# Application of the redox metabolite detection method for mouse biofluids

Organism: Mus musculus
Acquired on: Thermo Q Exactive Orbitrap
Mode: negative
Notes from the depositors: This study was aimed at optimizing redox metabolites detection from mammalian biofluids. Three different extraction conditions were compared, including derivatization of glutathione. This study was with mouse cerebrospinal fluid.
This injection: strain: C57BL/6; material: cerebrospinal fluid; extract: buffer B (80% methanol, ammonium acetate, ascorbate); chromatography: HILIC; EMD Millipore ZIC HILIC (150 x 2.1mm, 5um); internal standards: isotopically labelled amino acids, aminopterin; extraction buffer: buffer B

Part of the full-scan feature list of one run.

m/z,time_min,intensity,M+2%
297.917,1.92,1.8e4,-
381.374,1.92,1.7e4,-
437.241,1.94,3.4e4,-
236.096,1.94,2.8e4,-
197.155,1.94,2.1e4,-
224.028,1.94,2.0e4,-
240.059,1.97,3.1e4,-
134.047,1.97,2.7e4,-
343.261,1.97,2.0e4,-
112.999,1.97,1.9e4,-
164.061,1.99,2.5e4,-
257.030,2.02,7.7e4,-
159.103,2.02,2.7e4,-
139.076,2.02,2.2e4,-
123.045,2.02,1.9e4,-
253.144,2.02,1.8e4,-
269.139,2.04,1.9e4,-
242.031,2.04,2.6e4,-
389.182,2.04,2.4e4,-
225.150,2.04,2.0e4,-
212.075,2.04,1.8e4,-
273.025,2.07,4.2e4,-
209.095,2.07,3.9e4,-
134.047,2.07,3.0e4,-
298.156,2.07,2.8e4,-
317.052,2.07,2.6e4,-
173.118,2.07,2.3e4,-
136.974,2.07,1.9e4,-
249.032,2.07,1.8e4,-
381.232,2.07,1.7e4,-
313.057,2.09,1.1e5,-
331.031,2.09,7.1e4,-
167.038,2.09,6.7e4,-
254.031,2.09,4.6e4,-
169.087,2.09,4.1e4,-
165.997,2.09,2.3e4,-
156.943,2.09,2.1e4,-
221.155,2.09,2.0e4,-
86.025,2.09,2.0e4,-
315.229,2.09,1.8e4,-
153.031,2.09,1.7e4,-
171.147,2.12,3.3e4,-
361.151,2.12,3.1e4,-
201.113,2.12,3.0e4,-
103.999,2.12,2.6e4,-
97.029,2.12,2.1e4,-
280.207,2.12,1.9e4,-
373.063,2.12,1.8e4,-
285.271,2.12,1.8e4,-
187.134,2.12,1.6e4,-
149.010,2.14,9.9e4,-
271.082,2.14,2.3e4,-
125.097,2.14,2.1e4,-
213.113,2.14,1.8e4,-
255.051,2.14,1.7e4,-
201.077,2.14,1.7e4,-
166.040,2.17,1.1e5,-
138.056,2.17,3.1e4,-
159.066,2.17,2.6e4,-
227.129,2.17,2.4e4,-
170.046,2.17,2.1e4,-
183.139,2.17,2.1e4,-
315.291,2.17,1.8e4,-
251.165,2.17,1.8e4,-
257.925,2.17,1.7e4,-
239.129,2.17,1.7e4,-
285.025,2.19,1.1e5,-
200.057,2.19,3.5e4,-
287.198,2.19,3.5e4,-
199.134,2.19,3.3e4,-
227.020,2.19,2.8e4,-
163.077,2.19,2.5e4,-
233.075,2.19,2.4e4,-
197.958,2.19,2.3e4,-
346.078,2.19,1.7e4,-
270.062,2.22,9.0e4,-
238.036,2.22,6.2e4,-
316.039,2.22,2.9e4,-
151.077,2.22,2.4e4,-
197.082,2.22,2.0e4,-
389.074,2.22,1.8e4,-
245.030,2.22,1.7e4,-
166.051,2.22,1.7e4,-
213.015,2.24,2.8e4,-
121.066,2.24,2.0e4,-
234.150,2.24,2.0e4,-
349.067,2.24,1.9e4,-
101.043,2.24,1.8e4,-
174.041,2.24,1.8e4,-
89.043,2.27,8.8e4,-
299.077,2.27,4.3e4,-
93.019,2.27,4.0e4,-
283.046,2.27,3.6e4,-
170.082,2.27,2.0e4,-
203.020,2.27,1.7e4,-
96.977,2.29,1.2e5,-
72.993,2.29,4.1e4,-
207.058,2.29,3.0e4,-
133.014,2.29,2.5e4,-
116.934,2.29,2.5e4,-
166.023,2.29,2.0e4,-
252.079,2.29,1.8e4,-
128.997,2.29,1.7e4,-
348.066,2.31,6.7e4,-
404.084,2.31,2.1e4,-
262.057,2.32,9.3e4,-
158.046,2.32,6.6e4,-
346.042,2.32,3.7e4,-
198.041,2.32,3.2e4,-
157.051,2.32,2.8e4,-
341.281,2.32,2.8e4,-
254.067,2.32,2.7e4,-
171.030,2.32,2.7e4,-
225.008,2.32,2.6e4,-
284.041,2.32,2.3e4,-
96.970,2.32,2.1e4,-
482.349,2.32,2.0e4,-
153.992,2.32,1.8e4,-
289.057,2.34,4.8e4,-
151.999,2.34,4.6e4,-
166.015,2.34,3.8e4,-
125.061,2.34,3.2e4,-
144.975,2.34,2.8e4,-
226.181,2.34,2.6e4,-
173.009,2.34,2.4e4,-
339.327,2.34,2.3e4,-
145.077,2.34,2.0e4,-
232.925,2.34,1.9e4,-
113.097,2.34,1.8e4,-
207.012,2.37,9.7e4,-
182.010,2.37,7.1e4,-
168.030,2.37,5.7e4,-
229.035,2.37,5.1e4,-
271.046,2.37,3.2e4,-
126.020,2.37,2.6e4,-
180.989,2.37,2.5e4,-
166.066,2.37,2.0e4,-
295.207,2.37,1.9e4,-
249.071,2.39,3.3e4,-
398.073,2.39,2.2e4,-
188.056,2.39,5.5e4,-
199.025,2.39,4.9e4,-
286.057,2.39,3.5e4,-
185.028,2.39,2.4e4,-
144.030,2.39,2.1e4,-
333.046,2.42,9.7e4,-
184.025,2.42,8.8e4,-
287.041,2.42,5.6e4,-
360.058,2.42,3.1e4,-
365.073,2.42,2.6e4,-
313.250,2.42,2.4e4,-
113.012,2.42,2.4e4,-
125.097,2.42,2.2e4,-
130.051,2.42,1.9e4,-
341.115,2.42,1.7e4,-
277.075,2.42,1.7e4,-
290.052,2.42,1.7e4,-
358.041,2.42,1.6e4,-
226.036,2.44,8.9e4,-
356.063,2.44,1.6e4,-
96.977,2.44,1.0e5,-
196.025,2.44,8.0e4,-
193.026,2.44,7.9e4,-
309.101,2.44,7.4e4,-
257.030,2.44,5.6e4,-
234.062,2.44,4.7e4,-
298.057,2.44,4.4e4,-
169.014,2.44,4.1e4,-
202.036,2.44,4.1e4,-
314.052,2.44,4.0e4,-
124.988,2.44,3.8e4,-
407.083,2.44,3.4e4,-
344.063,2.44,3.0e4,-
149.061,2.44,3.0e4,-
190.145,2.44,2.8e4,-
112.040,2.44,2.7e4,-
151.051,2.44,2.7e4,-
172.025,2.44,2.5e4,-
378.045,2.44,2.4e4,-
185.046,2.44,2.3e4,-
300.036,2.44,2.2e4,-
199.007,2.44,2.1e4,-
112.988,2.44,1.9e4,-
88.988,2.44,1.7e4,-
300.073,2.44,1.7e4,-
293.051,2.46,1.2e5,-
344.121,2.46,3.5e4,-
304.067,2.46,1.7e4,-
145.014,2.47,1.1e5,-
183.041,2.47,6.3e4,-
155.071,2.47,3.4e4,-
307.126,2.47,3.1e4,-
285.218,2.47,2.0e4,-
221.118,2.47,1.8e4,-
281.078,2.49,3.2e4,-
217.108,2.49,2.6e4,-
288.072,2.49,2.0e4,-
361.041,2.49,1.8e4,-
190.975,2.52,1.3e5,-
182.046,2.52,9.4e4,-
273.061,2.52,5.5e4,-
93.019,2.52,3.4e4,-
222.915,2.52,1.8e4,-
154.051,2.52,1.7e4,-
400.868,2.54,2.4e4,-
236.923,2.54,5.4e4,-
192.972,2.54,4.6e4,-
234.925,2.54,4.4e4,-
172.991,2.54,3.5e4,-
310.877,2.54,2.4e4,-
156.943,2.54,2.4e4,-
301.020,2.54,2.1e4,-
166.023,2.54,2.0e4,-
170.082,2.54,1.9e4,-
163.077,2.54,1.8e4,-
282.911,2.57,3.6e4,-
130.999,2.57,2.3e4,-
196.062,2.57,2.3e4,-
191.020,2.57,2.1e4,-
166.066,2.57,1.8e4,-
235.134,2.57,1.6e4,-
236.048,2.59,9.8e4,35
171.012,2.59,9.7e4,-
173.082,2.59,4.1e4,-
213.004,2.59,3.9e4,-
327.036,2.59,3.5e4,-
249.171,2.59,2.1e4,-
165.997,2.59,2.0e4,-
240.060,2.59,1.8e4,-
372.067,2.59,1.8e4,-
223.076,2.59,1.7e4,-
238.064,2.62,3.7e4,-
140.035,2.62,2.5e4,-
187.061,2.62,2.5e4,-
94.030,2.62,1.9e4,-
250.153,2.62,1.7e4,-
161.046,2.64,7.2e4,-
136.017,2.64,5.4e4,-
212.057,2.64,4.7e4,-
244.985,2.64,2.7e4,-
223.134,2.64,2.5e4,-
166.023,2.64,2.4e4,-
329.052,2.64,2.2e4,-
123.020,2.64,2.2e4,-
130.095,2.64,1.9e4,-
280.207,2.64,1.9e4,-
213.015,2.64,1.9e4,-
295.264,2.64,1.7e4,-
237.002,2.67,1.8e4,-
221.155,2.67,1.8e4,-
226.072,2.67,1.7e4,-
153.031,2.69,6.0e4,-
149.001,2.69,5.4e4,-
123.009,2.69,2.0e4,-
232.925,2.69,1.9e4,-
159.030,2.72,4.9e4,-
187.013,2.72,3.7e4,-
345.047,2.72,3.1e4,-
124.988,2.72,1.7e4,-
226.036,2.74,1.0e5,-
238.036,2.74,7.7e4,-
229.035,2.74,7.4e4,-
131.071,2.74,5.3e4,-
242.031,2.74,4.7e4,-
261.025,2.74,4.7e4,-
346.042,2.74,4.2e4,-
298.943,2.74,2.9e4,-
210.041,2.74,2.7e4,-
180.034,2.74,2.6e4,-
170.082,2.74,2.5e4,-
297.280,2.74,2.4e4,-
381.374,2.74,1.9e4,-
112.999,2.74,1.8e4,-
341.196,2.74,1.8e4,-
166.015,2.74,1.8e4,-
113.097,2.74,1.7e4,-
224.028,2.74,1.7e4,-
297.025,2.76,3.2e4,-
243.051,2.77,5.0e4,-
247.046,2.77,3.6e4,-
212.075,2.77,2.0e4,-
263.041,2.77,1.9e4,-
108.045,2.77,1.9e4,-
310.042,2.79,2.0e4,-
135.045,2.80,4.8e4,-
93.019,2.80,4.5e4,-
149.061,2.80,2.6e4,-
112.988,2.80,2.6e4,-
207.139,2.80,2.0e4,-
213.015,2.80,1.9e4,-
141.031,2.80,1.8e4,-
236.174,2.80,1.7e4,-
138.941,2.80,1.7e4,-
244.046,2.82,6.7e4,-
306.055,2.82,5.1e4,-
134.047,2.82,4.6e4,-
323.062,2.82,4.0e4,-
252.073,2.82,2.2e4,-
236.105,2.82,1.8e4,-
170.046,2.85,5.1e4,-
330.047,2.85,2.9e4,-
72.993,2.85,2.3e4,-
94.984,2.85,2.1e4,-
201.113,2.85,2.0e4,-
233.191,2.85,1.8e4,-
169.062,2.87,6.1e4,-
220.936,2.87,4.1e4,-
173.046,2.87,3.2e4,-
159.103,2.87,3.1e4,-
231.015,2.87,2.7e4,-
237.052,2.87,2.0e4,-
208.968,2.87,2.0e4,-
313.078,2.87,1.8e4,-
200.020,2.90,5.1e4,-
157.061,2.90,3.9e4,-
332.062,2.90,3.9e4,-
188.986,2.90,3.6e4,-
204.051,2.90,3.4e4,-
149.995,2.90,3.2e4,-
185.046,2.90,3.0e4,-
225.040,2.90,2.8e4,-
168.976,2.90,2.7e4,-
255.051,2.90,2.2e4,-
141.056,2.90,2.2e4,-
191.108,2.90,2.2e4,-
232.046,2.90,1.9e4,-
186.041,2.92,1.1e5,-
233.030,2.92,1.1e5,-
157.005,2.92,8.8e4,-
169.087,2.92,4.4e4,-
96.009,2.92,4.3e4,-
199.134,2.92,2.6e4,-
166.051,2.92,2.2e4,-
311.052,2.92,1.9e4,-
284.041,2.92,1.7e4,-
292.039,2.92,1.7e4,-
172.025,2.95,1.1e5,-
157.001,2.95,4.3e4,-
386.073,2.95,3.0e4,-
224.020,2.95,2.9e4,-
211.134,2.95,2.7e4,-
113.036,2.95,2.5e4,-
242.067,2.95,2.4e4,-
133.014,2.95,2.2e4,-
213.016,2.95,2.1e4,-
341.196,2.95,1.7e4,-
257.067,2.97,8.8e4,-
144.030,2.97,7.0e4,-
213.040,2.97,5.4e4,-
272.041,2.97,4.4e4,-
156.991,2.97,4.3e4,-
125.024,2.97,3.9e4,-
141.019,2.97,3.6e4,-
127.051,2.97,2.8e4,-
133.066,2.97,2.6e4,-
268.046,2.97,1.7e4,-
251.096,2.97,1.7e4,-
277.057,2.99,2.4e4,-
291.036,3.00,1.0e5,-
98.996,3.00,5.2e4,-
211.025,3.00,3.0e4,-
168.030,3.00,2.6e4,-
123.009,3.00,2.5e4,-
241.992,3.00,2.4e4,-
313.079,3.00,2.2e4,-
404.084,3.00,2.2e4,-
188.093,3.00,2.1e4,-
139.076,3.00,2.0e4,-
254.067,3.00,1.9e4,-
241.035,3.00,1.8e4,-
123.045,3.00,1.8e4,-
293.051,3.02,1.3e5,-
268.236,3.02,1.9e4,-
295.264,3.02,1.8e4,-
243.062,3.02,1.7e4,-
221.118,3.02,1.7e4,-
157.036,3.05,6.2e4,-
142.051,3.05,5.7e4,-
311.296,3.05,3.2e4,-
221.801,3.05,2.7e4,-
287.041,3.05,2.5e4,-
236.096,3.05,2.1e4,-
130.087,3.05,2.1e4,-
307.196,3.05,2.0e4,-
125.097,3.05,1.8e4,-
297.073,3.07,6.2e4,-
107.934,3.07,3.6e4,-
125.900,3.07,3.5e4,-
106.023,3.07,3.4e4,-
103.999,3.07,3.0e4,-
194.869,3.07,2.9e4,-
159.066,3.07,2.8e4,-
214.833,3.07,2.6e4,-
142.999,3.07,2.4e4,-
144.976,3.07,2.4e4,-
285.025,3.07,2.2e4,-
96.970,3.07,2.0e4,-
189.052,3.07,1.8e4,-
136.974,3.07,1.8e4,-
225.796,3.07,1.7e4,-
